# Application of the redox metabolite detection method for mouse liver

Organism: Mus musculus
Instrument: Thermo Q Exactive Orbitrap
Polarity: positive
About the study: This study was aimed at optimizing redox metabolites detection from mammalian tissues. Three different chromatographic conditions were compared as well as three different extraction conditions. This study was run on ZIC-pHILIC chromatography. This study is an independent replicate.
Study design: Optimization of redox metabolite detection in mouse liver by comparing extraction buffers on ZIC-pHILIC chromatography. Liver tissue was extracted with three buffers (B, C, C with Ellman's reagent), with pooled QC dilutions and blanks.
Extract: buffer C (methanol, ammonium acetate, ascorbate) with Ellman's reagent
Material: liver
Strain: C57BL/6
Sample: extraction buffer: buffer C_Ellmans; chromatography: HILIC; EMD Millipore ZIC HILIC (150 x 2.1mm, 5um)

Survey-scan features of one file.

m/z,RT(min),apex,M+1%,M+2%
378.358,1.17,4.6e4,-,-
178.036,1.17,3.5e4,-,-
177.055,1.17,3.1e4,-,-
863.787,1.22,4.2e4,-,-
685.616,1.22,4.1e4,-,-
265.179,1.22,4.0e4,-,-
217.108,1.22,3.9e4,-,-
172.097,1.22,3.9e4,-,-
226.098,1.22,3.4e4,-,-
306.300,1.22,3.3e4,-,-
149.060,1.22,3.3e4,-,-
238.200,1.22,3.3e4,-,-
838.783,1.25,6.4e4,-,-
196.995,1.25,6.0e4,-,-
872.768,1.25,3.4e4,-,-
186.185,1.25,3.3e4,-,-
123.117,1.25,3.3e4,-,-
169.097,1.25,3.1e4,-,-
546.464,1.27,6.8e4,-,-
144.927,1.27,6.8e4,-,-
181.014,1.27,6.4e4,-,-
211.011,1.27,5.7e4,-,-
144.175,1.27,5.2e4,-,-
890.815,1.27,4.5e4,-,-
846.753,1.27,4.4e4,-,-
682.597,1.27,4.2e4,-,-
926.814,1.27,3.9e4,-,-
167.129,1.27,3.7e4,-,-
214.091,1.27,3.4e4,-,-
123.067,1.27,3.4e4,-,-
654.566,1.30,4.0e4,-,-
256.263,1.30,3.9e4,-,-
198.017,1.30,3.8e4,-,-
124.039,1.30,3.4e4,-,-
273.253,1.32,3.2e4,-,-
250.188,1.32,2.9e4,-,-
142.086,1.35,4.2e4,-,-
612.181,1.35,3.0e4,-,-
155.154,1.37,3.7e4,-,-
159.157,1.37,3.5e4,-,-
